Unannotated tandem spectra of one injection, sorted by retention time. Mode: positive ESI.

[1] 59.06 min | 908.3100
m/z (Th) = 890.8833,889.8190,873.3464,859.3115,858.3888,848.7850,847.8159,847.0391,844.6663,837.6035,831.2510,826.6862,825.7791,822.8024,821.4644,813.5317,811.7463,810.9707,798.8020,789.6842,737.5898,733.5791,685.0618,681.6884,624.4427,623.3296,577.5414,519.2104,507.3605,505.2463,371.1838,357.1163,355.2054,341.0636,306.0551,237.0397
Intensity = 31.5,57.2,6.6,17.5,8.0,9.8,28.3,9.8,7.5,13.0,100.0,13.4,16.0,6.8,12.8,8.9,8.1,7.8,8.2,6.3,6.2,7.6,7.0,11.5,6.7,7.2,8.3,7.1,13.1,14.7,14.8,33.2,11.9,22.8,18.5,13.6

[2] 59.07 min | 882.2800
m/z (Th) = 313.0947,311.0976,241.0719,240.0758,239.0749,238.0786,237.0784,223.0628,163.0598
Intensity = 5.1,4.8,4.1,10.8,59.2,44.9,100.0,4.1,5.3

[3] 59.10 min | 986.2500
m/z (Th) = 968.9105,930.8182,926.5673,824.5546,743.3784,667.2834,522.2408,519.1748,507.1280,506.1391,449.2386,448.0522,447.1621,446.1994,445.2043,433.1334,431.1757,430.1084,375.2276,374.0140,373.0715,372.2255,371.1775,358.0970,357.1014,356.0797,355.1393,345.0695,342.9975,342.2228,341.0399,299.2238,281.0896,268.9696,267.9592,248.9333
Intensity = 36.5,17.1,15.0,37.2,14.5,14.6,27.1,15.3,15.2,20.0,33.8,27.5,85.1,15.6,28.4,26.2,43.8,33.9,36.2,56.9,52.1,22.8,49.5,26.6,86.6,63.0,100.0,16.9,52.9,15.2,40.2,17.7,52.4,26.7,16.3,20.4

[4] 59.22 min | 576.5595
m/z (Th) = 282.2784,264.2679,252.2679
Intensity = 21.4,100.0,13.2

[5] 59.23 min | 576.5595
m/z (Th) = 559.3365,558.5981,546.6147,312.3626,282.2802,264.8930,264.2305
Intensity = 5.0,100.0,18.5,5.9,8.9,6.5,96.4

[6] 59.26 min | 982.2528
m/z (Th) = 964.8641,963.8713,951.3938,923.6342,921.6357,920.0089,894.7544,836.8116,818.6162,595.1290,542.5551,519.0999,504.1715,503.0993,445.0476,433.3307,431.2570,430.1104,429.1476,415.1816,371.8297,371.0039,359.0592,355.0260,345.1716,341.0104,324.8962,298.8761,297.0415,285.0110,280.9904,266.9840,251.0169,249.0819,222.9205
Intensity = 15.1,5.1,4.7,8.1,8.2,5.8,7.3,4.2,4.0,7.4,6.4,17.0,5.6,21.7,92.1,14.3,6.2,8.9,56.7,12.8,4.7,86.4,4.0,100.0,5.0,57.2,14.7,5.9,9.1,4.3,60.7,31.9,9.3,6.6,5.5

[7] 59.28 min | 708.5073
m/z (Th) = 607.3899,551.3271,495.2646,439.2025,184.0727
Intensity = 7.4,40.0,100.0,20.9,16.4

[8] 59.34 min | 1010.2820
m/z (Th) = 994.0302,983.9391,980.6322,977.9025,963.2843,959.4370,954.7900,953.8270,951.6233,940.0825,916.9528,863.1359,850.6243,819.7980,807.7289,732.8391,731.5231,730.5912,729.6433,587.6406,445.1432,436.2438,433.2743,431.2083,429.1918,424.4425,390.3408,389.2582,371.1699,356.0967,355.1385,343.1165,330.1112,282.2015,281.0678,267.0779
Intensity = 100.0,26.4,40.3,29.6,29.0,24.9,78.4,28.1,26.1,30.7,26.6,31.4,25.2,24.1,75.3,57.1,67.5,100.0,78.9,23.0,47.6,39.5,23.3,30.5,25.2,26.5,28.2,64.3,68.1,28.3,48.1,24.9,26.8,26.4,60.4,43.7

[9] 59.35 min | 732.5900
m/z (Th) = 714.6277,591.5728,394.2957,393.3044,392.2972,368.3110,366.2621,365.2698,364.2596,340.2645,339.2735,184.0215
Intensity = 13.2,100.0,15.5,25.1,15.6,5.4,9.0,15.2,11.5,5.7,4.3,54.7

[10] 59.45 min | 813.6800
m/z (Th) = 795.7380,754.5706,753.5883,628.5913,185.0352,184.0272
Intensity = 12.0,12.7,21.8,42.5,7.4,100.0

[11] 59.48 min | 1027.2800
m/z (Th) = 1009.9657,1009.0880,996.8108,984.8845,978.6672,967.7272,945.6281,942.7316,938.7236,915.8845,908.6678,886.9990,868.9891,862.2395,841.8834,833.7338,810.4771,787.3845,786.5227,755.6647,745.5109,718.6300,702.6785,667.5295,647.6367,635.4869,623.7058,611.7015,591.3495,583.4563,572.6296,561.4985,557.5333,473.3761,429.2787,400.2322
Intensity = 84.7,100.0,12.5,10.9,14.5,36.8,11.4,10.1,15.0,13.2,9.8,12.9,12.2,19.0,18.9,15.4,15.4,19.0,22.3,12.0,24.0,9.9,12.6,18.7,39.9,16.6,16.8,12.3,19.9,10.2,10.0,14.8,11.1,12.9,12.9,11.8

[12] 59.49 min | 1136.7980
m/z (Th) = 1118.8768,1068.8011,956.5051,794.7281,632.6430,530.4326
Intensity = 100.0,5.7,4.8,6.5,16.2,5.9

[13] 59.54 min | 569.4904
m/z (Th) = 560.6013,552.4608,551.4280,539.4331,534.6478,524.5009,523.6861,513.4478,511.3893,509.2280,506.5824,495.4059,488.4783,481.3187,337.2822,325.1922,311.2063,303.2870,285.1892,283.1209,267.1785,243.1611,215.0822,211.1883,201.1540,191.1731,187.1394,177.1579,175.1356,171.0382
Intensity = 5.7,18.4,100.0,6.4,4.1,11.0,5.6,40.2,6.2,11.3,9.1,5.1,7.9,4.3,8.4,4.4,6.4,10.6,67.6,4.6,77.8,6.0,30.5,6.6,6.8,8.8,4.2,7.8,5.5,4.2

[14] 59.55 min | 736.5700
m/z (Th) = 186.0770,185.0763,184.0727,124.9995
Intensity = 10.9,24.7,100.0,6.8

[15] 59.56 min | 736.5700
m/z (Th) = 612.6089,185.9546,184.9440,183.9550
Intensity = 33.5,11.9,32.5,100.0

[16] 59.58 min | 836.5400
m/z (Th) = 777.6143,776.7063,775.7961,653.6016,652.6439,651.6309
Intensity = 100.0,83.2,4.8,14.3,5.7,76.8

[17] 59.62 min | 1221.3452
m/z (Th) = 1205.3428,1204.2543,1187.4628,1186.4836,1185.6084,1174.9103,1164.3062,1163.6729,1162.8816,1160.1660,1149.0189,1146.9838,1135.1041,1121.1305,1067.2866,1053.3479,1032.1243,994.1752,971.9491,966.6031,941.9169,900.9312,863.8646,860.6782,824.9746,768.2224,756.5925,755.7234,727.7119,665.1750,613.4359,568.1692,472.4976,445.3243,355.1724,343.8784
Intensity = 35.7,56.1,88.4,22.1,100.0,16.3,24.4,23.3,17.1,12.3,12.7,33.3,24.1,37.5,58.0,37.7,49.8,22.4,31.8,33.3,58.9,43.3,24.8,36.8,24.3,32.3,56.1,43.6,36.1,22.4,29.4,17.7,14.4,33.4,15.1,15.7

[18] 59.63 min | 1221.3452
m/z (Th) = 1211.6162,1203.2820,1189.3905,1186.5096,1185.7009,1176.9230,1163.7909,1162.0081,1160.8602,1158.9501,1153.8502,1148.0420,1144.3733,1088.0101,1058.8726,1051.1218,992.5111,937.8846,936.6366,837.4395,834.8523,825.6006,807.0870,785.0958,763.4305,732.4261,719.8795,587.5186,577.3405,550.5598,419.5114,342.1295,341.1360,299.0562,281.1405,267.2825
Intensity = 62.3,71.7,39.2,99.7,100.0,24.0,21.6,52.7,44.2,44.2,26.3,22.3,24.2,25.8,26.3,26.1,82.5,33.2,52.3,36.5,33.3,32.2,31.5,25.7,36.3,21.9,36.2,42.6,39.1,20.2,25.9,40.5,21.2,42.4,51.8,21.5

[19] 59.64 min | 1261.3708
m/z (Th) = 1245.9250,1244.6837,1243.7942,1218.6040,1216.3298,1203.9397,1203.0211,1169.7560,1161.0256,1141.9225,1139.0969,1102.3132,1070.0551,1067.6368,1034.7627,1022.6356,1017.9139,1013.7886,1011.7598,977.8207,970.8823,966.9330,957.6498,955.8241,902.6105,900.9640,868.4464,850.5658,811.6503,810.8165,712.2830,636.9612,633.4464,612.4196,574.0428,365.3455
Intensity = 6.8,100.0,64.9,9.3,6.4,16.2,9.9,6.4,6.8,9.2,6.4,5.6,9.2,11.9,11.6,5.8,6.2,7.9,7.0,5.6,9.1,5.3,6.4,19.1,9.8,9.2,5.6,9.1,5.9,13.5,6.3,8.5,8.7,6.5,6.7,6.4

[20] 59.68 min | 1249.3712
m/z (Th) = 1232.9623,1215.7386,1188.0382,1187.4117,1171.3967,1038.7345,1035.0166,1018.8158,1000.6073,867.6322,808.8483,577.8835,521.2076,505.0498,504.3701,446.2094,445.1000,431.1808,430.1808,429.1706,417.1022,371.1909,360.0944,357.0684,356.1317,355.1174,343.6942,343.0892,342.1415,341.0158,326.9141,325.0536,295.0776,283.0374,281.2138,266.9752
Intensity = 6.8,5.6,10.4,86.8,26.2,6.4,8.3,11.4,15.7,6.9,8.3,6.2,17.2,16.8,10.3,31.4,26.0,16.2,100.0,29.0,11.2,41.6,4.9,40.2,35.2,59.5,10.5,12.0,45.3,20.7,10.6,17.1,14.6,14.0,10.7,19.7

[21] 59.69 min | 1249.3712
m/z (Th) = 1186.2230,1031.7117,998.9996,964.4946,800.7731,728.0764,598.4966,504.2176,503.1941,501.4926,446.4080,445.1487,431.0424,430.1239,429.1201,415.9669,372.4300,356.1434,355.0610,340.9935,328.0294,327.0012,325.1074,282.0541,281.1293,268.2342,267.0179,264.9828
Intensity = 96.8,6.9,16.0,6.7,7.8,10.9,15.2,14.2,60.7,8.5,11.3,8.8,9.4,26.2,67.7,4.5,7.4,14.2,100.0,49.5,7.0,36.8,23.5,28.8,61.8,6.8,10.6,9.3

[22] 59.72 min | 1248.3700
m/z (Th) = 1229.8768,1203.9205,1185.0016,1167.7419,1163.8307,1157.9456,947.2917,944.6394,941.6611,940.7512,576.8115,519.1454,503.1517,445.0139,429.0994,415.0954,375.0898,372.3467,371.1270,369.2750,355.0863,341.0167,326.9047,324.9779,280.9871
Intensity = 12.4,11.5,99.6,5.2,9.1,7.5,12.9,5.5,7.7,4.3,9.5,7.1,86.3,48.9,100.0,6.2,6.5,4.1,21.9,4.8,72.0,44.6,6.4,12.3,40.0

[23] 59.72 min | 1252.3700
m/z (Th) = 1194.1652,1189.4675,1188.8254,1045.8452,967.3153,966.2797,951.4497,875.5649,810.8641,742.1251,578.0939,519.3251,507.2498,506.2452,504.0749,447.1357,446.1108,433.0337,432.1187,431.2180,430.1830,429.1321,417.1495,372.2785,371.1707,361.1300,359.2335,357.0768,356.1486,355.1883,341.1006,329.1909,283.9629,282.0287,280.9864,265.9041
Intensity = 7.7,48.7,42.3,44.3,13.7,24.0,24.0,5.5,16.1,26.4,19.8,8.6,31.0,60.5,17.0,23.5,15.1,25.4,40.1,100.0,65.7,65.3,13.8,16.7,26.1,14.9,20.9,83.9,47.3,47.3,11.0,8.0,11.8,9.3,24.3,17.3

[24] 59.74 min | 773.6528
m/z (Th) = 755.6851,632.6042,184.0256
Intensity = 18.0,16.8,100.0

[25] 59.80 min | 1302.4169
m/z (Th) = 1286.2056,1285.0597,1244.7690,1236.4293,1230.1417,1229.3102,1209.8260,997.6127,996.9623,995.7524,994.8746,965.9658,927.0771,868.6925,862.9481,819.9402,786.8615,636.3552,613.1697
Intensity = 10.1,5.9,4.3,10.8,11.8,9.4,6.8,7.6,100.0,29.6,4.0,6.5,12.2,5.8,9.1,4.9,8.4,5.9,5.5

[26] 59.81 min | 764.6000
m/z (Th) = 764.6085,639.7845,623.5055,185.9634,184.9793,183.9776
Intensity = 6.1,4.2,4.0,10.1,28.0,100.0

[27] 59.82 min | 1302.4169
m/z (Th) = 1285.0062,1283.6639,1259.0101,1256.3715,1242.5593,1239.2468,1224.3619,1216.1313,1208.0709,1177.9071,1130.1195,1080.3833,1069.8643,1061.1288,1060.0601,1018.1105,1011.0206,995.8062,994.9135,972.6345,953.0057,948.5122,859.8292,833.3074,832.6976,822.7059,812.9467,799.6368,793.6636,756.7136,654.4963,642.4750,609.4629,587.5150,585.7007,453.2870
Intensity = 24.4,12.2,22.3,5.7,15.9,5.5,16.6,5.9,12.0,10.1,10.7,5.9,11.1,14.1,10.1,33.3,17.4,83.2,100.0,9.3,7.9,5.3,6.6,6.8,5.5,14.0,9.0,12.0,6.4,5.4,8.0,5.9,10.0,5.6,7.4,6.2

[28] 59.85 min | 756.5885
m/z (Th) = 738.6377,698.1945,697.5229,696.8593,615.6267,573.5421,420.3337,418.3262,393.3456,392.3169,390.3081,367.3329,365.3311,364.2853,337.2818
Intensity = 22.7,4.5,100.0,5.4,10.1,13.6,34.4,4.0,8.8,44.7,64.8,15.9,14.1,18.5,7.2

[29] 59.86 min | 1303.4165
m/z (Th) = 1289.1740,1288.2218,1287.1720,1278.2236,1268.8065,1245.9067,1245.1899,1224.0646,1220.8950,1203.2283,1175.2273,1133.0374,1103.0028,1088.1356,1080.6350,1065.3423,1048.5677,1024.7035,1020.5873,1016.2224,1015.0400,999.1229,997.9165,996.8497,995.9851,969.5741,950.8469,851.7856,828.7026,703.5649,684.2638,676.6299,649.9099,492.1688,372.2567
Intensity = 11.4,7.7,8.8,9.7,5.3,7.0,11.6,15.7,12.2,5.1,5.8,6.5,7.1,4.5,7.8,9.4,11.9,5.4,7.5,10.9,30.7,22.8,100.0,14.2,6.1,12.7,16.7,9.5,5.8,4.8,4.3,5.8,5.1,8.2,8.8

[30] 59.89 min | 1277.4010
m/z (Th) = 1261.2206,1260.5616,1235.1029,1219.0458,1187.9758,1175.6636,1174.2996,1159.9641,1145.9307,1133.4343,1130.7285,1128.8000,1082.8794,1079.9235,1023.3138,997.7498,992.9490,985.9650,971.7856,970.7698,961.7339,902.6130,860.6985,853.4257,835.8594,810.5663,787.6754,784.7037,782.6039,778.5261,667.3936,645.5410,612.1808,607.6061,469.3377,434.4240
Intensity = 56.4,46.5,23.0,100.0,85.9,61.8,21.6,43.7,22.9,24.3,35.0,43.5,62.9,52.4,25.8,20.6,20.8,25.0,90.3,65.9,27.4,37.8,33.0,32.8,34.4,21.7,33.1,49.0,31.3,45.0,56.6,63.6,35.2,35.9,19.8,23.0

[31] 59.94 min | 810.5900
m/z (Th) = 752.4539,751.5714,750.9410,627.5726,184.0009
Intensity = 4.4,100.0,11.9,19.2,5.3

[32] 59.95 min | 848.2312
m/z (Th) = 789.6626,788.6891,707.6682,533.2086,459.1619,445.1191,429.1167,385.1203,371.0881,355.0619,341.0154,311.0950,237.0652,207.0248
Intensity = 6.5,10.5,7.5,4.9,6.4,12.3,9.8,4.4,13.5,12.3,5.1,13.3,100.0,8.1

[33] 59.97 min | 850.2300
m/z (Th) = 311.0970,239.0748,238.0788,237.0782,184.0724
Intensity = 4.4,22.8,23.2,100.0,7.5

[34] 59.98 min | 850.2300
m/z (Th) = 791.6552,790.6658,709.6785,708.7788,447.2206,446.1804,445.1510,431.1249,430.1415,429.2039,387.1933,385.1575,373.1255,371.0715,357.1346,356.1395,355.1228,313.1060,311.0911,239.0301,238.0371,237.0714,208.0244,207.0287
Intensity = 7.8,11.9,14.7,9.5,8.6,6.9,6.2,7.6,4.8,4.7,4.5,5.4,6.2,7.3,7.8,4.8,8.8,6.6,13.2,31.2,29.1,100.0,4.4,9.4

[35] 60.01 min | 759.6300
m/z (Th) = 741.6429,700.6050,661.5659,618.5863,184.9261,183.9587
Intensity = 19.1,6.3,8.3,23.9,5.0,100.0

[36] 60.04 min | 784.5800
m/z (Th) = 726.2190,725.5626,724.8440,643.6508,601.5807
Intensity = 4.8,100.0,13.5,13.4,15.5

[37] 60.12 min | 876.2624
m/z (Th) = 858.7283,857.7245,840.6884,839.9363,832.7687,831.6743,818.6016,817.6575,816.6501,815.6476,813.8279,799.3182,791.6075,789.4810,788.6489,757.6433,756.6793,740.7020,736.8729,735.6920,734.6537,733.6920,692.5839,691.6663,690.6674,619.4105,603.5441,591.2576,572.4282,546.3478,478.2117,183.9717
Intensity = 27.7,18.1,7.3,5.2,5.8,4.7,12.4,24.5,38.6,22.5,7.5,6.4,5.4,12.6,4.3,6.0,17.0,4.3,4.1,100.0,61.5,4.1,4.4,10.4,5.5,4.3,4.4,6.4,4.1,4.4,6.1,13.7

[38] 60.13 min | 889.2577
m/z (Th) = 801.5307,749.6473,706.5798,705.5749,592.2613,207.9980,184.0724,146.9813
Intensity = 4.7,4.0,6.3,11.9,4.1,8.3,100.0,12.8

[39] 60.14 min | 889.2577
m/z (Th) = 871.6454,870.6920,853.8204,852.8320,843.7543,830.6185,829.6248,828.6060,827.1166,825.7749,807.7223,804.5668,802.6259,801.6183,766.3639,748.5522,743.5646,742.6753,706.6964,705.7576,704.6254,703.7195,685.1884,682.6700,605.4404,592.4846,591.3728,506.4565,282.9627,184.0851
Intensity = 58.3,41.9,5.4,6.9,10.7,39.3,100.0,22.1,6.3,10.3,16.0,15.9,21.3,22.1,5.0,5.3,6.2,6.6,5.1,15.0,14.5,18.5,4.1,4.0,14.2,15.1,15.0,12.7,4.7,6.1

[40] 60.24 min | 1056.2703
m/z (Th) = 1039.9263,1038.9545,1021.0437,1011.9607,1000.1499,998.0913,996.9520,982.9133,972.6202,835.3923,805.6720,785.5223,784.5780,667.7784,520.0587,519.1359,504.0933,446.1426,445.1191,431.3873,430.1277,429.1418,372.0764,370.9905,356.0250,354.9824,342.0697,341.0002,325.9611,324.9301,282.0461,281.0193,267.9548,267.0130,251.0704,248.8340
Intensity = 28.9,65.7,10.5,8.6,10.1,12.8,18.2,9.8,11.8,12.1,9.7,8.5,10.8,9.6,8.1,11.9,14.0,55.8,80.3,9.0,53.4,50.9,54.1,88.7,86.9,100.0,49.7,50.3,9.2,8.5,18.6,54.8,13.2,43.8,16.9,11.9

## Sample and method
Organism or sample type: Mus musculus
Instrument: LTQ Orbitrap Velos
Method: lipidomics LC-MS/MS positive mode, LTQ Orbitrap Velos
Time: 2 days
Material: lung
Data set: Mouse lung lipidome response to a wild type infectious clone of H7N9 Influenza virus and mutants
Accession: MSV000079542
